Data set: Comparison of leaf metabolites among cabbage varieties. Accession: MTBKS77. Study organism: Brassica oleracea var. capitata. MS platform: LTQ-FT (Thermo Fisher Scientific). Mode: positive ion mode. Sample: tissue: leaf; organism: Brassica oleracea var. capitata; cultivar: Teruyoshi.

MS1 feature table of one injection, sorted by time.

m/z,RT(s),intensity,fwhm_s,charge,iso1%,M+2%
540.601,3088,1.1e4,7,-,-,-
1107.703,3088,1.0e4,18,-,-,-
1219.779,3088,9.5e3,13,-,-,-
1464.121,3090,3.0e4,22,1,101,48
732.593,3090,3.0e4,27,1,45,-
1271.730,3090,1.3e4,18,1,92,-
1118.762,3090,1.1e4,20,-,-,-
628.171,3090,9.2e3,22,-,-,-
754.545,3091,3.2e4,29,-,-,-
376.021,3091,3.0e4,5,-,-,-
614.483,3091,1.7e4,40,-,-,-
570.509,3091,1.2e4,9,-,-,-
223.541,3091,9.0e3,18,-,-,-
237.187,3091,6.2e3,16,-,-,-
850.252,3093,2.6e4,78,-,-,-
1176.195,3093,2.4e4,36,2,136,-
1102.618,3093,8.0e3,18,-,-,-
770.519,3095,1.2e4,24,-,-,-
610.306,3095,9.9e3,69,-,-,-
1342.843,3097,1.8e4,22,-,-,-
1140.579,3097,1.5e4,65,-,-,-
1017.498,3097,1.5e4,40,-,-,-
925.271,3097,8.6e3,36,-,-,-
1295.368,3099,1.1e4,22,-,-,-
309.999,3102,3.3e4,14,-,-,-
570.458,3102,2.2e4,50,-,-,-
1125.761,3102,1.5e4,159,-,-,-
1140.732,3102,5.5e3,25,-,-,-
378.019,3104,2.0e4,21,-,-,-
309.997,3106,3.8e4,63,-,-,-
1015.500,3106,3.1e4,108,-,-,-
608.268,3106,1.1e4,29,-,-,-
1286.171,3108,1.7e4,67,-,-,-
311.995,3108,1.2e4,17,-,-,-
829.661,3108,9.9e3,7,-,-,-
625.276,3109,2.4e4,138,-,-,-
382.029,3111,3.7e4,38,-,-,-
776.233,3111,2.2e4,62,-,-,-
376.021,3111,1.9e4,12,-,-,-
667.607,3111,1.7e4,56,-,-,-
223.545,3111,1.2e4,37,-,-,-
1140.700,3111,1.1e4,28,-,-,-
1222.340,3111,1.1e4,27,-,-,-
609.302,3113,3.3e4,240,-,-,-
1139.576,3113,2.2e4,117,-,-,-
1495.776,3113,1.7e4,23,-,-,-
1133.743,3113,1.6e4,57,-,-,-
539.624,3113,1.6e4,16,-,-,-
1029.516,3113,1.0e4,12,-,-,-
1142.660,3115,2.0e4,52,-,-,-
818.914,3115,1.6e4,12,-,-,-
1296.365,3115,1.3e4,35,-,-,-
269.813,3115,1.3e4,17,-,-,-
1288.170,3115,1.2e4,12,-,-,-
392.287,3116,3.2e4,10,-,-,-
526.431,3116,2.1e4,17,-,-,-
641.271,3116,2.0e4,23,-,-,-
1387.839,3116,1.1e4,27,-,-,-
796.551,3116,7.1e3,19,-,-,-
380.015,3116,6.2e3,8,-,-,-
810.437,3118,1.4e4,22,-,-,-
1124.507,3118,1.0e4,23,-,-,-
1107.705,3118,9.3e3,12,-,-,-
617.514,3120,2.6e4,19,-,-,-
609.238,3120,1.7e4,55,-,-,-
235.187,3120,6.6e3,13,-,-,-
797.598,3121,3.3e4,34,-,-,-
801.549,3121,2.1e4,33,-,-,-
1295.369,3121,1.4e4,22,-,-,-
382.029,3123,4.0e4,38,-,-,-
999.559,3123,3.5e4,24,1,73,34
1016.498,3123,2.3e4,102,-,-,-
235.185,3123,1.5e4,38,-,-,-
810.455,3123,7.5e3,20,-,-,-
729.370,3123,7.0e3,17,-,-,-
702.178,3123,4.7e3,17,-,-,-
609.270,3125,2.9e4,39,-,-,-
1372.380,3125,1.3e4,28,-,-,-
359.748,3125,1.2e4,31,-,-,-
657.265,3125,9.3e3,22,-,-,-
924.272,3126,1.4e4,51,-,-,-
539.616,3126,1.3e4,10,-,-,-
1294.369,3126,1.2e4,22,-,-,-
1370.383,3128,2.6e4,127,-,-,-
1221.343,3128,1.1e4,12,-,-,-
1105.607,3128,9.2e3,21,-,-,-
1126.620,3128,9.0e3,47,-,-,-
497.112,3128,8.9e3,12,-,-,-
1219.784,3130,1.1e4,16,-,-,-
1389.307,3130,8.3e3,9,-,-,-
378.018,3131,2.0e4,7,-,-,-
810.938,3131,8.0e3,22,-,-,-
961.586,3133,3.7e4,22,1,60,-
482.405,3133,2.0e4,40,-,-,-
866.462,3133,1.2e4,16,-,-,-
382.039,3133,9.2e3,24,-,-,-
308.000,3135,3.8e4,19,-,-,-
311.995,3135,1.2e4,63,-,-,-
377.049,3135,1.2e4,19,-,-,-
956.574,3135,1.2e4,24,1,66,-
236.182,3137,3.4e4,17,-,-,-
1287.173,3137,1.4e4,86,-,-,-
956.662,3137,1.0e4,21,-,-,-
1121.733,3137,1.0e4,33,-,-,-
843.628,3138,1.6e4,46,-,-,-
998.288,3138,1.3e4,24,1,79,-
1222.346,3138,1.2e4,26,-,-,-
1029.517,3138,1.0e4,49,-,-,-
778.229,3138,1.0e4,33,-,-,-
852.249,3140,1.1e4,21,-,-,-
377.046,3142,1.3e4,37,-,-,-
570.458,3144,2.0e4,19,-,-,-
1368.383,3144,1.9e4,65,1,125,-
1028.515,3144,1.4e4,40,-,-,-
359.752,3144,1.2e4,34,-,-,-
1495.773,3145,2.1e4,190,-,-,-
269.813,3145,1.4e4,19,-,-,-
1126.599,3145,7.2e3,14,-,-,-
842.653,3147,2.3e4,44,-,-,-
1037.427,3147,1.5e4,21,-,-,-
359.741,3147,1.2e4,17,-,-,-
1288.179,3147,9.3e3,15,-,-,-
378.050,3147,7.2e3,26,-,-,-
609.324,3147,5.2e3,21,-,-,-
810.959,3147,4.3e3,10,-,-,-
628.171,3149,6.1e3,34,-,-,-
799.488,3149,5.4e3,8,-,-,-
1124.757,3151,3.4e4,274,-,-,-
378.018,3151,1.8e4,35,-,-,-
376.021,3151,1.6e4,13,-,-,-
788.626,3151,1.5e4,22,-,-,-
381.028,3151,6.3e3,18,-,-,-
666.603,3152,3.4e4,136,-,-,-
864.655,3152,3.2e4,38,-,-,-
842.626,3152,2.3e4,59,-,-,-
1036.430,3152,1.6e4,37,-,-,-
271.188,3152,7.9e3,20,-,-,-
1123.427,3152,5.6e3,8,-,-,-
526.431,3154,1.5e4,13,-,-,-
1382.398,3154,1.5e4,19,-,-,-
777.233,3154,1.3e4,116,-,-,-
1385.398,3154,1.2e4,43,-,-,-
1451.950,3154,1.1e4,21,-,-,-
842.717,3154,9.4e3,17,-,-,-
382.029,3156,3.0e4,6,-,-,-
1102.639,3156,5.7e3,12,-,-,-
726.344,3157,3.1e4,20,1,43,-
865.658,3157,1.8e4,25,-,-,-
1231.248,3157,1.7e4,19,-,-,-
843.657,3157,1.3e4,16,-,-,-
926.269,3157,1.3e4,19,-,-,-
925.273,3157,1.3e4,66,-,-,-
470.357,3157,1.3e4,55,-,-,-
1139.730,3157,9.7e3,53,-,-,-
1126.626,3157,7.0e3,8,-,-,-
1296.363,3159,1.3e4,25,-,-,-
816.640,3159,7.4e3,9,-,-,-
1199.190,3160,1.6e4,24,-,-,-
1215.567,3162,1.9e4,26,1,104,-
376.021,3162,1.8e4,18,-,-,-
842.695,3162,1.7e4,38,-,-,-
794.561,3162,1.6e4,29,-,-,-
1383.401,3162,1.4e4,45,-,-,-
808.594,3162,1.4e4,26,-,-,-
727.395,3162,1.3e4,21,-,-,-
1123.508,3162,1.2e4,43,-,-,-
799.494,3162,8.6e3,24,-,-,-
607.280,3163,3.3e4,15,-,-,-
1124.796,3163,1.3e4,18,-,-,-
607.326,3163,1.0e4,12,-,-,-
795.620,3163,7.5e3,12,-,-,-
382.034,3163,7.4e3,14,-,-,-
794.537,3165,2.0e4,26,1,61,-
1232.250,3165,1.3e4,46,-,-,-
223.540,3165,1.2e4,14,-,-,-
630.192,3165,9.4e3,14,-,-,-
724.337,3165,6.3e3,8,-,-,-
235.165,3166,2.6e4,20,-,-,-
608.307,3166,2.3e4,24,-,-,-
655.276,3166,1.3e4,17,-,-,-
1387.830,3166,9.8e3,14,-,-,-
815.508,3168,2.5e4,27,-,-,-
607.249,3168,1.9e4,21,-,-,-
610.296,3168,1.5e4,21,-,-,-
235.187,3168,8.4e3,18,-,-,-
724.371,3169,3.6e4,29,1,40,-
608.271,3169,2.9e4,27,-,-,-
811.401,3169,9.9e3,20,-,-,-
629.273,3171,1.7e4,15,-,-,-
1101.764,3171,9.2e3,27,-,-,-
1140.702,3171,6.9e3,8,-,-,-
1385.825,3172,3.1e4,31,1,72,-
796.584,3172,1.8e4,27,-,-,-
236.180,3172,1.7e4,29,-,-,-
482.405,3172,1.6e4,18,-,-,-
794.598,3172,1.1e4,23,-,-,-
1294.364,3172,9.9e3,25,-,-,-
541.281,3172,9.6e3,14,-,-,-
1060.683,3172,9.6e3,25,-,-,-
309.997,3174,2.8e4,21,-,-,-
